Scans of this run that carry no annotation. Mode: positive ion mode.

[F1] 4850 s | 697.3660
680.3433 87
679.7159 59
678.7010 33
638.5584 14
637.5172 10
585.5289 6
580.7498 34
549.5370 6
543.3925 5
461.4727 5
440.5343 6
424.3051 7
417.4326 5
340.0650 18
327.2350 6
323.3352 100
311.2846 29
305.3816 13

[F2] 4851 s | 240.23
223.2664 92
222.1660 77
212.0298 5
211.1848 4
207.2171 22
194.1848 80
182.0768 100
181.1200 78
180.1129 86
166.2068 23
165.1077 4
152.1756 17
136.0995 4
126.1343 9
123.1566 26
95.0346 5
86.0770 23
72.0878 68

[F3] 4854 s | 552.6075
535.6506 64
534.6453 100
496.4367 5
356.4386 7
352.3753 8
297.2821 14
296.3415 70
270.2197 6

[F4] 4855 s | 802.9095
803.4073 1
803.3373 1
803.2690 1
803.2030 1
803.1425 1
802.9112 100
802.6172 1
802.5494 1
802.4804 1

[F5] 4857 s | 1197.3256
1180.5221 76
1179.4551 100
1168.0781 15
1162.2518 48
1149.9561 20
1137.3256 16
1131.7961 32
1095.2379 10
995.1326 28
993.0417 11
987.9058 10
913.4335 11
871.1707 13
853.9340 18
841.8839 11
716.0462 13
661.1832 13
323.0543 28

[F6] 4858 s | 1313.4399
1313.4253 44
1296.4739 17
1295.5874 100
1294.8346 15
1286.3195 6
1278.6028 8
1277.4977 17
1260.5758 5
1254.4357 6
1253.3317 4
1243.4385 6
1219.6307 5
1200.3722 5
1040.1329 3
1020.8906 3
949.4227 3
793.8723 5
769.7842 3

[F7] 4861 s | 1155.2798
1138.4364 25
1137.4045 100
1119.3871 13
1117.4230 10
1092.4764 11
1080.1632 10
1037.1952 7
1012.5392 12
995.3625 17
894.1005 10
887.4344 10
750.2266 6
667.7422 11
592.6566 8
569.5403 6
390.2818 9
356.4225 14
289.1334 7

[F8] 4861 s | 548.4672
490.3345 100
488.5858 27
454.2612 28
358.8787 29
270.1731 23
200.1503 24
159.8552 22
156.8317 27
126.1344 22
114.8913 24

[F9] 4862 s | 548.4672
532.3499 12
531.5524 56
530.6782 100
520.6636 15
513.5649 21
512.3600 7
490.4489 45
489.3331 9
488.5290 8
475.4577 11
461.2380 11
418.4528 12
394.4115 10
378.0766 7
350.1464 8
306.2519 7
296.3686 7
173.1177 8

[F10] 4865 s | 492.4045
484.3231 44
476.3196 8
475.4435 41
474.4446 100
464.6627 12
456.4436 11
447.5034 49
436.4989 7
435.3358 13
434.3220 46
433.3435 8
389.2343 9
379.3423 7
346.3210 8
333.3947 7
319.9655 10
280.3181 7
270.2612 11

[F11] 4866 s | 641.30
624.8240 4
624.1254 100
622.7939 9
605.5190 5
565.7208 3
551.6739 2
547.5613 3
524.6605 19
450.6635 2
440.3927 6
412.2908 3
398.4094 3
340.0990 23
285.0695 3
283.2769 3
267.1947 41
249.3027 4
234.1604 2

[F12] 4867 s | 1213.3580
1196.3567 100
1195.2690 90
1184.9960 12
1128.9174 19
1083.8145 8
1008.6788 11
939.8987 31
872.6116 24
862.7276 15
860.0473 31
845.2927 9
844.6193 8
707.6998 23
334.7958 6
305.2565 38

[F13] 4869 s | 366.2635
349.3970 65
348.4297 38
340.2372 34
338.4202 4
325.3937 8
323.2663 8
321.3323 7
309.0701 100
280.9815 6
275.2696 4
237.1499 7
226.2372 4
197.0852 5
170.1783 4
165.2086 8
120.0800 4
101.0653 6
97.0066 4

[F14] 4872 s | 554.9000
537.8803 100
536.6939 42
494.4333 4
482.2835 3
469.4811 2
354.7935 2
313.3814 3
298.3740 6
270.2626 4

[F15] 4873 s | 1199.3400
1182.2776 100
1181.3289 46
1174.2784 17
1155.5201 20
1115.2103 22
1109.5226 17
1106.6074 16
1045.0083 11
932.9974 8
856.6925 7
830.7438 6
731.3575 44
690.7600 4
323.2510 8
283.3463 5

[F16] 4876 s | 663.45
646.8142 9
608.0863 3
607.4139 100
551.3627 18

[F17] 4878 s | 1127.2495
1117.0879 6
1111.2446 100
1110.3256 64
1098.7408 8
1093.0742 6
1092.3655 11
1064.3547 18
1055.8256 15
1016.1154 6
1013.5715 7
844.1575 10
816.9389 7
774.4093 6
623.0696 6
591.9086 6
578.6929 8
577.4777 9
283.3289 15

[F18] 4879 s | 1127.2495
1110.3069 100
1109.1537 85
1098.3795 5
1093.3333 8
1092.3417 7
1067.0428 29
1034.2335 6
961.0791 9
942.2533 5
926.9582 9
901.0461 6
860.3389 6
858.8922 5
792.8247 17
721.9109 9
676.7982 5
545.5580 6
538.4808 6

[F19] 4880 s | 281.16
241.9873 16
179.1008 9
151.0281 70
150.0269 100
149.0235 61
113.9730 9
92.9863 8

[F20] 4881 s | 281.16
264.3278 7
263.1823 12
246.2821 2
245.2681 3
235.2481 5
220.8966 3
207.0515 100
206.0884 45
205.0826 27
167.2052 3
151.1122 13
150.1850 18
149.0706 14

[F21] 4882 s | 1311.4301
1294.4802 100
1293.4048 38
1276.6478 22
1275.6174 4
1273.6243 5
1258.5798 16
1255.4364 5
1236.2805 5
1190.2784 4
1156.8654 5
1098.4408 4
1091.4397 5
1032.0321 6
912.1234 4
849.8425 7
697.6659 4
607.0308 4
380.4354 6

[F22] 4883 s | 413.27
396.6901 8
395.4233 32
394.6710 6
371.2729 5
369.2633 5
357.4225 4
356.4141 18
355.2761 7
353.2139 11
339.2399 4
313.2584 6
302.1259 7
301.1163 100
269.2796 5
268.3104 7
255.3145 4
239.1593 4
189.1400 6

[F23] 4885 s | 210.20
194.0128 13
192.0329 100
188.1512 3
170.0205 5
168.0760 64
167.0903 16
165.2111 8
150.0771 91
149.1083 48
139.1529 3

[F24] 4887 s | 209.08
191.0785 75
190.1084 3
168.0636 3
167.0490 55
149.0492 100
139.1416 5

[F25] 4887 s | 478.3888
435.9601 2
419.8531 100
418.8548 6
401.7274 3
389.8551 2
382.3691 2
376.0822 3
360.8398 37
337.7439 2
332.2387 2
322.9142 30
304.9046 26
263.9023 10
186.1326 2
167.9937 14
103.1309 4
102.1276 20

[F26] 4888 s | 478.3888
461.4406 48
460.3375 100
447.5432 6
443.2686 11
436.9365 9
435.8995 5
421.1578 10
420.2229 24
418.1867 22
389.2303 7
376.3914 4
370.8966 15
349.1715 8
348.3159 9
295.3391 7
270.1112 6
168.0822 14
123.0988 5

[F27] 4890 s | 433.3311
417.4108 2
416.2977 2
415.4324 4
373.1657 2
322.9243 4
321.0240 9
307.3123 27
293.1340 33
289.1649 99
275.1013 100
273.3108 3
167.0616 3
149.0671 22
127.1587 79
99.1066 24
85.1067 50

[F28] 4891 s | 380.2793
367.2285 8
364.7115 6
363.8883 6
363.2336 100
362.3313 42
344.0291 6
334.3918 7
324.4020 7
322.0789 12
321.2948 23
320.2081 13
303.3322 10
300.1778 8
296.3335 5
261.3076 8
229.2204 6
192.0764 6
165.1778 5

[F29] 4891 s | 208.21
208.2553 1
208.2062 100
208.1697 24
208.1366 1
208.1003 1
207.1950 1

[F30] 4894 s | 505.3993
497.4561 36
489.3877 39
488.5463 43
487.7416 100
478.4669 21
469.4140 29
447.4754 23
445.5403 31
393.2686 23
391.3845 17
350.2329 19
337.8255 14
309.7795 23
285.2445 16
281.1675 15
221.1825 15
204.2514 14
174.1124 22

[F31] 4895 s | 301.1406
283.8498 7
283.2310 66
264.2992 7
259.8810 7
259.1392 8
255.3220 25
245.2540 45
243.1859 8
241.0610 41
240.2507 100
227.2803 10
217.2292 12
214.2260 6
187.1702 4
165.1671 4
147.1521 5
123.0153 10
97.1025 6

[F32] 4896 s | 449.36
431.4827 13
405.9268 3
389.1743 5
371.4521 3
309.2072 34
308.3081 18
307.3081 6
291.1264 81
290.1377 75
289.1671 25
151.0547 3
150.0629 5
149.0837 11
143.1899 22
142.1141 54
141.1291 100
99.1311 24
83.0950 5

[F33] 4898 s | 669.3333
652.4058 100
651.6978 58
650.8829 18
634.1976 7
611.4388 8
606.8180 5
570.6283 6
570.0031 5
567.0077 11
552.7076 84
550.8683 21
538.7180 7
521.3792 6
502.3142 6
342.2608 5
340.0649 65
295.3594 89
211.2592 8

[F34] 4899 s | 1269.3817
1253.4626 100
1252.3915 4
1235.6124 2

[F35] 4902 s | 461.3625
403.3528 2
321.2569 27
307.1701 38
303.1539 76
289.1344 100
155.1552 61
149.0190 13
141.1458 79
99.0874 42

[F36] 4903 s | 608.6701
591.6896 56
590.7198 100
297.3387 5
296.3488 26

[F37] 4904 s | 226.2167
209.2275 88
208.1867 100
203.1656 6
191.0877 6
186.0188 24
184.9992 46
184.0368 17
170.1420 11
168.0626 21
167.1657 58
166.0470 63
155.2035 19
152.0884 29
150.1127 13
138.1750 7
100.1164 57
72.0850 38
58.0577 34

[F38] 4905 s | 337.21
325.1667 13
320.8842 8
320.1703 27
319.1216 100
302.2217 25
291.1151 30
281.2411 12
279.0822 14
277.3091 29
261.2589 9
259.3243 11
238.1078 49
227.1960 16
222.0737 7
213.1331 20
173.8411 12
123.0716 19
110.1125 11

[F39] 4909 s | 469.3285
461.0898 4
452.3527 21
451.4289 12
450.5118 19
411.3621 11
410.2182 5
409.3511 15
397.4716 5
369.4095 3
363.2642 5
356.3936 8
339.2781 4
330.1847 14
329.1899 100
239.0100 4
237.0844 4
213.2142 4
197.1560 4

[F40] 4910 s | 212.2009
195.1101 30
179.0915 15
171.1347 20
168.1760 11
166.1792 23
154.1999 8
150.1057 9
141.1492 100
140.0789 2
138.0901 4
121.1624 14
118.0375 15
57.9959 39

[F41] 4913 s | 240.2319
223.1328 55
222.2592 30
212.1771 7
207.0714 6
204.1532 7
194.2311 35
184.1950 6
182.0257 100
181.1818 77
180.1575 83
167.0331 8
154.1862 16
152.1958 8
137.1781 3
90.1272 3
72.0962 22
70.8934 4

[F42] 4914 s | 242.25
224.2239 12
206.1269 2
199.9668 15
198.0910 3
196.2007 19
186.0938 3
184.2109 100
183.0701 19
182.0428 63
154.1229 3
143.1460 30

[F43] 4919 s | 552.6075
535.6884 63
534.6686 100
496.4194 6
297.3345 19
270.3265 7

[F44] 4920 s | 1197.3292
1180.4332 99
1179.4059 100
1167.6212 15
1150.7350 20
1141.8953 15
1137.9235 28
1081.1296 11
1024.2183 31
959.2052 27
941.8681 12
901.7792 71
822.0670 36
740.9501 13
604.6081 20
551.7020 14
550.6863 15
432.5181 39
306.3312 21

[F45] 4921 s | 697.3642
680.5705 47
679.8566 58
678.9730 16
677.4334 5
638.7592 6
580.7831 39
577.6085 4
566.6895 5
552.6917 9
537.4617 8
524.3708 8
461.2780 5
443.4392 4
397.2801 5
391.2242 5
340.0301 24
323.3628 100
305.3559 19

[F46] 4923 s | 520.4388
511.9728 10
504.3127 3
503.3914 63
502.5122 100
462.9778 6
462.3595 7
461.3864 6
460.3955 4
447.4665 3
435.2609 6
416.0274 4
413.2118 3
402.1505 3
397.4378 4
324.2129 3
296.1903 3
238.2215 3
233.0124 3

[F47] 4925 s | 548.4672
531.4892 100
530.5979 60
513.7008 9
490.4960 33
489.8218 23
488.5765 11
485.2329 27
477.1299 23
462.8052 24
460.5233 12
447.5154 10
436.4755 21
413.2544 16
362.2798 15
329.1728 13
306.3142 19
264.1790 11
237.2657 11

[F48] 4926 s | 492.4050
483.8691 12
475.2852 50
474.4865 100
456.1116 8
449.9519 12
447.3798 77
436.3481 8
435.3636 10
434.1922 48
433.3304 8
323.0961 8
307.2394 12
292.3557 10
275.1350 12
270.3028 22
235.0222 14
207.9623 30
177.2215 14

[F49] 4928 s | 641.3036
625.1477 5
624.3217 100
623.4553 47
595.3633 7
583.5851 14
581.5432 4
567.5787 6
524.4684 14
523.2794 4
510.8991 5
494.5840 5
469.6857 5
467.3776 4
384.3606 4
356.2674 5
340.0455 31
283.3249 6
267.2538 86

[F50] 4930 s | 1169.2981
1153.4143 9
1152.3955 100
1136.7010 12
1135.1290 8
1131.4458 16
1122.0721 13
1116.6086 7
1110.6611 32
1091.2181 16
1083.8695 5
1057.2681 11
982.0917 7
949.2607 10
896.0508 6
859.0125 9
808.8373 6
527.3870 9
412.4987 10

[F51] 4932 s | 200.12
181.9551 71
172.9526 7
158.9403 86
154.0510 63
141.0739 25
140.0936 100
137.1229 7
136.1602 22
128.9530 17
128.1530 13
126.1643 5
114.0225 10

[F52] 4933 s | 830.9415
830.9436 100
184.0740 1

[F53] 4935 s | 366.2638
350.2189 11
349.3454 100
348.2200 35
340.1703 11
331.3390 29
325.0833 10
324.1555 8
323.1695 10
322.3461 38
321.2887 18
309.1461 65
308.2241 45
307.0614 17
306.1173 20
291.1525 11
282.1443 9
279.0775 17
264.8353 8

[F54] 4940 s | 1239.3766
1222.1409 100
1220.9600 20
1198.6952 10
1197.4629 10
1187.4818 8
1103.6309 6
989.8001 15
982.5454 6
966.9225 7
964.3022 12
941.2546 13
841.6777 10
799.5185 21
756.8364 9
703.5984 9
620.5237 7
491.5343 14
382.4106 8

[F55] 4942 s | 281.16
281.1599 22
177.8074 10
151.0283 82
150.0267 100
149.0234 61
142.0250 11

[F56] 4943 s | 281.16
264.2767 7
263.2650 12
221.2604 2
207.1244 100
206.1340 37
205.1060 19
189.2004 2
151.0819 15
150.1258 13
149.1693 5

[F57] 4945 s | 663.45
663.4522 8
607.3914 52
551.3286 100
495.2658 76
439.2017 6

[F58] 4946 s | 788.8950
788.8951 100
312.3631 1
285.3347 2
284.3317 12
256.3004 1
184.0737 2

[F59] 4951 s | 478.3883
423.7220 2
419.8527 100
418.8583 8
360.8387 40
322.9147 26
304.9040 19
263.9023 12
167.9935 10
103.1309 5
102.1275 17

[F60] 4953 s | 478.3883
462.2047 7
461.2933 57
460.3079 100
447.4734 7
446.3627 8
443.3699 18
436.3944 8
427.6707 6
421.2994 11
419.8923 8
419.2135 8
360.8764 7
338.2455 6
296.3056 13
279.2166 9
219.0905 8
179.0679 7
168.0267 7

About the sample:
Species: Homo sapiens
Instrument: LTQ Orbitrap Velos
This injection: method: lipidomics, positive mode, HSS T3 column, LTQ Orbitrap Velos; material: primary human microvascular endothelial cells; extract: MPLEx chloroform phase (lipids); treatment: mock infection; time: 36 h
Study: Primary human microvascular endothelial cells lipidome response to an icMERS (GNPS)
